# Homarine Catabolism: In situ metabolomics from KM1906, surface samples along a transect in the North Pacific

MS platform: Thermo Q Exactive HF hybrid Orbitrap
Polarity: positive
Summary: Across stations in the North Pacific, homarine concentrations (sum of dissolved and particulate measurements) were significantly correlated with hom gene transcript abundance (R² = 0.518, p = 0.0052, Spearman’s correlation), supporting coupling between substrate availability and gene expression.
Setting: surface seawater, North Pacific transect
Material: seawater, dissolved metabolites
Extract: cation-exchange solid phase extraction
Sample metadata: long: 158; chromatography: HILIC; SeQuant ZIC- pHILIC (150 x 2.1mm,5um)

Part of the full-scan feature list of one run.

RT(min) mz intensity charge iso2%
2.45 142.098 1.7e4 - -
2.45 227.201 1.6e4 - -
2.45 252.025 1.6e4 - -
2.45 83.086 1.5e4 - -
2.46 72.045 3.1e4 - -
2.46 186.185 2.4e4 - -
2.46 150.091 2.3e4 - -
2.46 136.103 2.0e4 - -
2.46 199.054 1.9e4 - -
2.46 164.092 1.8e4 - -
2.46 101.116 1.5e4 - -
2.48 144.928 4.9e4 - -
2.48 128.071 4.8e4 - -
2.48 226.053 3.6e4 - -
2.48 111.067 2.9e4 - -
2.48 114.105 2.5e4 - -
2.48 104.107 2.1e4 - -
2.48 124.039 1.8e4 - -
2.49 355.934 2.4e4 - -
2.51 212.033 3.6e4 - -
2.51 261.143 2.2e4 - -
2.51 193.102 2.2e4 - -
2.51 142.004 1.7e4 - -
2.52 353.936 6.8e4 - -
2.52 273.253 2.2e4 - -
2.52 78.956 1.6e4 - -
2.54 168.946 2.8e4 - -
2.54 149.014 2.1e4 - -
2.54 148.039 1.5e4 - -
2.56 95.019 2.4e4 - -
2.56 255.075 2.0e4 - -
2.56 117.139 2.0e4 - -
2.56 445.165 1.8e4 - -
2.56 140.959 1.8e4 - -
2.57 234.918 3.0e4 - -
2.57 157.097 2.7e4 - -
2.57 709.516 1.9e4 - -
2.57 416.374 1.7e4 - -
2.57 356.280 1.7e4 - -
2.59 400.888 7.1e4 1 -
2.59 360.248 6.6e4 - -
2.59 123.056 4.8e4 - -
2.59 84.045 2.5e4 - -
2.59 134.090 1.9e4 - -
2.59 208.170 1.8e4 - -
2.59 415.212 1.7e4 - -
2.59 60.058 1.7e4 - -
2.59 356.881 1.7e4 - -
2.59 249.185 1.4e4 - -
2.60 192.096 6.3e4 - -
2.60 135.055 1.6e4 - -
2.60 428.276 1.6e4 - -
2.60 185.184 1.5e4 - -
2.62 278.903 2.8e4 - -
2.62 478.865 2.6e4 - -
2.62 227.306 1.9e4 - -
2.62 319.055 1.7e4 - -
2.62 298.186 1.5e4 - -
2.64 184.061 2.4e4 - -
2.65 84.056 6.1e4 - -
2.65 361.253 1.9e4 - -
2.65 173.071 1.8e4 - -
2.67 75.094 2.6e4 - -
2.67 209.013 1.7e4 - -
2.67 243.207 1.7e4 - -
2.68 324.217 2.9e4 - -
2.68 91.051 2.6e4 - -
2.68 124.097 2.1e4 - -
2.68 316.197 1.8e4 - -
2.68 115.050 1.7e4 - -
2.68 493.328 1.6e4 - -
2.68 199.108 1.5e4 - -
2.68 334.310 1.5e4 - -
2.68 552.872 1.4e4 - -
2.70 77.039 2.5e4 - -
2.70 140.082 1.7e4 - -
2.70 73.040 1.7e4 - -
2.70 252.025 1.6e4 - -
2.71 138.066 3.3e4 - -
2.71 382.877 1.9e4 - -
2.71 265.177 1.5e4 - -
2.73 140.071 5.3e4 - -
2.73 126.128 3.3e4 - -
2.73 240.918 1.7e4 - -
2.74 147.055 6.7e4 - -
2.74 313.177 3.2e4 - -
2.74 399.891 1.8e4 - -
2.74 172.170 1.7e4 - -
2.74 218.211 1.6e4 - -
2.74 432.238 1.5e4 - -
2.76 297.042 2.1e4 - -
2.77 98.043 2.2e4 - -
2.77 112.112 1.7e4 - -
2.79 97.048 2.4e4 - -
2.79 99.044 1.5e4 - -
2.79 264.160 1.5e4 - -
2.79 139.112 1.4e4 - -
2.81 71.050 1.8e4 - -
2.82 396.916 3.2e4 - -
2.82 115.076 1.7e4 - -
2.82 101.060 1.6e4 - -
2.82 460.269 1.5e4 - -
2.82 155.107 1.4e4 - -
2.82 239.149 1.4e4 - -
2.85 88.022 1.4e4 - -
2.87 119.086 1.6e4 - -
2.88 253.128 1.7e4 - -
2.90 394.353 1.5e4 - -
2.90 304.248 1.5e4 - -
2.91 191.013 1.9e4 - -
2.91 259.022 1.6e4 - -
2.91 115.050 1.5e4 - -
2.91 397.166 1.4e4 - -
2.93 153.057 2.5e4 - -
2.93 197.021 2.0e4 - -
2.93 302.305 1.8e4 - -
2.93 246.243 1.5e4 - -
2.95 185.944 2.5e4 - -
2.95 104.037 1.8e4 - -
2.95 146.081 1.8e4 - -
2.96 216.066 6.9e4 - -
2.96 335.978 4.5e4 - -
2.96 131.090 3.3e4 - -
2.96 359.054 1.9e4 - -
2.96 147.076 1.8e4 - -
2.98 131.075 7.3e4 - -
2.98 232.096 3.8e4 - -
2.98 318.028 3.4e4 - -
2.98 286.212 2.7e4 - -
2.98 136.112 1.7e4 - -
2.98 371.327 1.5e4 - -
2.99 148.097 2.0e4 - -
2.99 316.013 1.8e4 - -
2.99 211.200 1.6e4 - -
2.99 305.107 1.5e4 - -
3.01 203.139 1.6e4 - -
3.02 263.041 1.7e4 - -
3.02 123.041 1.5e4 - -
3.04 360.181 2.2e4 - -
3.04 280.045 1.5e4 - -
3.04 199.144 1.5e4 - -
3.05 154.032 2.4e4 - -
3.05 306.181 1.8e4 - -
3.05 318.300 1.4e4 - -
3.05 148.039 1.4e4 - -
3.07 389.090 1.9e4 - -
3.07 227.301 1.8e4 - -
3.07 391.961 1.7e4 - -
3.07 97.051 1.7e4 - -
3.07 210.113 1.5e4 - -
3.07 288.253 1.4e4 - -
3.07 154.123 1.4e4 - -
3.07 354.994 1.4e4 - -
3.09 250.051 3.5e4 - -
3.09 126.066 2.6e4 - -
3.09 322.910 2.0e4 - -
3.09 144.081 1.7e4 - -
3.09 381.384 1.6e4 - -
3.09 216.160 1.5e4 - -
3.10 143.082 1.6e4 - -
3.10 148.097 1.6e4 - -
3.12 297.042 2.0e4 - -
3.12 201.123 1.6e4 - -
3.12 133.064 1.6e4 - -
3.12 131.082 1.6e4 - -
3.13 227.201 1.9e4 - -
3.13 141.983 1.7e4 - -
3.13 343.154 1.6e4 - -
3.13 202.107 1.5e4 - -
3.15 181.097 2.0e4 - -
3.15 340.348 1.7e4 - -
3.16 168.102 1.6e4 - -
3.18 156.991 1.8e4 - -
3.18 73.040 1.6e4 - -
3.18 153.102 1.6e4 - -
3.19 234.134 2.0e4 - -
3.19 264.160 1.7e4 - -
3.19 181.122 1.6e4 - -
3.19 212.165 1.4e4 - -
3.21 140.082 1.8e4 - -
3.21 284.295 1.5e4 - -
3.22 196.080 1.6e4 - -
3.24 200.128 1.9e4 - -
3.27 168.946 2.2e4 - -
3.29 227.297 1.7e4 - -
3.29 115.076 1.6e4 - -
3.29 65.027 1.4e4 - -
3.30 116.053 2.6e4 - -
3.30 339.088 2.3e4 - -
3.30 175.054 1.7e4 - -
3.30 171.102 1.7e4 - -
3.30 73.065 1.6e4 - -
3.30 275.277 1.5e4 - -
3.32 153.077 1.7e4 - -
3.32 438.379 1.5e4 - -
3.33 113.071 3.8e4 - -
3.33 218.211 2.1e4 - -
3.33 146.081 1.4e4 - -
3.33 86.084 1.4e4 - -
3.35 388.212 2.4e4 - -
3.35 101.060 1.7e4 - -
3.37 316.284 1.9e4 - -
3.37 447.347 1.4e4 - -
3.40 165.139 2.0e4 - -
3.40 196.097 1.8e4 - -
3.41 138.055 4.1e4 - -
3.41 169.122 1.6e4 - -
3.41 153.066 1.6e4 - -
3.43 289.248 2.5e4 - -
3.43 394.353 1.5e4 - -
3.44 382.130 1.9e4 - -
3.44 126.055 1.4e4 - -
3.48 208.170 1.8e4 - -
3.48 122.024 1.8e4 - -
3.48 256.059 1.7e4 - -
3.48 104.037 1.6e4 - -
3.48 108.045 1.4e4 - -
3.49 234.918 1.9e4 - -
3.49 173.071 1.9e4 - -
3.49 88.022 1.8e4 - -
3.51 174.033 2.4e4 - -
3.51 213.065 1.4e4 - -
3.51 111.044 1.4e4 - -
3.52 128.082 1.9e4 - -
3.52 227.295 1.7e4 - -
3.52 181.097 1.5e4 - -
3.54 130.006 2.3e4 - -
3.54 246.243 2.0e4 - -
3.54 399.891 1.9e4 - -
3.54 192.044 1.8e4 - -
3.54 438.379 1.8e4 - -
3.54 113.079 1.5e4 - -
3.54 151.087 1.5e4 - -
3.56 140.034 2.6e4 - -
3.56 166.107 1.9e4 - -
3.56 184.108 1.4e4 - -
3.60 150.113 3.4e4 - -
3.60 278.903 2.3e4 - -
3.60 371.327 1.7e4 - -
3.60 255.075 1.7e4 - -
3.60 384.146 1.7e4 - -
3.60 126.055 1.6e4 - -
3.62 68.050 2.3e4 - -
3.62 192.123 2.2e4 - -
3.62 243.207 2.1e4 - -
3.62 173.129 1.7e4 - -
3.62 182.970 1.5e4 - -
3.62 218.936 1.5e4 - -
3.62 184.133 1.4e4 - -
3.63 121.040 4.7e4 - -
3.63 197.153 1.6e4 - -
3.65 127.050 4.0e4 - -
3.65 84.045 2.5e4 - -
3.65 253.128 2.0e4 - -
3.65 278.211 1.7e4 - -
3.65 394.353 1.6e4 - -
3.65 399.395 1.6e4 - -
3.66 176.001 4.9e4 - -
3.66 411.109 4.5e4 - -
3.66 229.118 2.8e4 - -
3.66 160.023 1.9e4 - -
3.66 73.040 1.5e4 - -
3.68 102.055 2.6e4 - -
3.68 145.097 2.5e4 - -
3.68 304.248 1.6e4 - -
3.68 334.310 1.6e4 - -
3.68 194.997 1.4e4 - -
3.70 366.051 5.1e4 - -
3.70 227.292 2.0e4 - -
3.70 264.160 1.7e4 - -
3.70 136.112 1.6e4 - -
3.70 127.075 1.4e4 - -
3.71 273.976 3.0e4 - -
3.71 196.097 1.9e4 - -
3.71 221.059 1.5e4 - -
3.71 112.112 1.5e4 - -
3.73 270.155 2.5e4 - -
3.73 198.149 1.8e4 - -
3.73 181.014 1.8e4 - -
3.73 225.123 1.5e4 - -
3.73 111.044 1.5e4 - -
3.74 99.068 6.9e4 - -
3.74 315.002 2.6e4 - -
3.74 117.068 2.3e4 - -
3.74 117.139 1.8e4 - -
3.76 138.033 2.5e4 - -
3.76 233.186 1.9e4 - -
3.76 663.454 1.6e4 - -
3.77 246.134 3.2e4 - -
3.77 155.107 1.6e4 - -
3.77 213.093 1.5e4 - -
3.79 110.060 7.3e4 - -
3.79 117.068 2.2e4 - -
3.79 316.285 1.8e4 - -
3.79 552.871 1.6e4 - -
3.80 125.082 1.9e4 - -
3.80 275.277 1.8e4 - -
3.80 196.080 1.4e4 - -
3.82 313.996 4.6e4 - -
3.82 84.058 3.0e4 - -
3.82 322.910 2.4e4 - -
3.82 209.013 1.9e4 - -
3.82 343.154 1.7e4 - -
3.82 115.076 1.6e4 - -
3.82 202.032 1.6e4 - -
3.83 367.094 4.4e4 - -
3.83 399.394 1.5e4 - -
3.85 159.999 4.6e4 - -
3.85 168.065 2.4e4 - -
3.85 180.066 1.9e4 - -
3.85 416.373 1.8e4 - -
3.85 117.041 1.7e4 - -
3.85 278.203 1.5e4 - -
3.87 71.069 2.5e4 - -
3.87 222.112 2.2e4 - -
3.88 391.961 2.1e4 - -
3.88 340.348 1.8e4 - -
3.88 117.139 1.8e4 - -
3.88 143.082 1.7e4 - -
3.90 170.154 2.0e4 - -
3.90 60.058 1.8e4 - -
3.90 172.133 1.5e4 - -
3.90 145.986 1.5e4 - -
3.91 182.118 4.6e4 - -
3.91 104.037 1.6e4 - -
3.93 432.238 1.7e4 - -
3.93 184.038 1.7e4 - -
3.94 125.043 4.0e4 - -
3.94 497.970 1.8e4 - -
3.94 425.267 1.6e4 - -
3.97 208.191 1.6e4 - -
3.97 272.150 1.4e4 - -
3.99 235.081 3.1e4 - -
3.99 239.149 1.5e4 - -
3.99 200.128 1.5e4 - -
4.00 198.113 1.8e4 - -
4.00 202.144 1.7e4 - -
4.00 112.112 1.4e4 - -
4.02 141.066 4.8e4 - -
4.02 166.080 1.6e4 - -
4.04 160.097 3.6e4 - -
4.04 474.894 3.4e4 - -
4.04 383.114 1.9e4 - -
4.04 240.170 1.6e4 - -
4.05 217.159 1.7e4 - -
4.05 70.041 1.6e4 - -
4.05 311.149 1.5e4 - -
4.07 338.056 3.9e4 - -
4.07 354.099 3.0e4 - -
4.07 98.084 2.1e4 - -
4.07 128.144 2.0e4 - -
4.07 144.081 1.9e4 - -
4.07 181.122 1.6e4 - -
4.07 226.128 1.6e4 - -
4.07 381.384 1.5e4 - -
4.07 350.327 1.5e4 - -
4.08 182.081 1.6e4 - -
4.08 382.877 1.6e4 - -
4.10 521.359 2.9e4 - -
4.10 113.060 1.6e4 - -
4.10 209.154 1.5e4 - -
4.11 89.060 1.8e4 - -
4.11 140.045 1.8e4 - -
4.11 73.040 1.7e4 - -
4.11 97.051 1.4e4 - -
4.13 106.066 1.7e4 - -
4.13 371.327 1.6e4 - -
4.14 230.085 2.0e4 - -
4.14 167.082 1.7e4 - -
4.14 330.264 1.5e4 - -
4.14 265.177 1.4e4 - -
4.16 140.143 3.4e4 - -
4.18 209.102 3.4e4 - -
4.18 105.070 1.7e4 - -
4.18 198.149 1.6e4 - -
4.19 149.014 1.5e4 - -
4.21 153.077 1.6e4 - -
4.21 318.300 1.6e4 - -
4.22 158.097 1.9e4 - -
4.24 438.379 1.8e4 - -
4.24 681.484 1.7e4 - -
4.24 105.034 1.5e4 - -
4.24 275.175 1.4e4 - -
4.25 275.277 1.5e4 - -
4.25 67.030 1.4e4 - -
4.27 113.071 1.6e4 - -
4.28 152.034 2.1e4 - -
4.28 140.034 1.6e4 - -
4.28 234.918 1.4e4 - -
4.30 112.040 6.0e4 - -
4.30 143.054 2.3e4 - -
4.30 196.091 2.1e4 - -
4.30 208.935 1.9e4 - -
4.30 100.040 1.8e4 - -
4.30 384.157 1.6e4 - -
4.30 86.084 1.5e4 - -
4.32 133.064 1.6e4 - -
4.32 196.097 1.4e4 - -
4.33 139.050 5.8e4 - -
4.33 399.891 1.6e4 - -
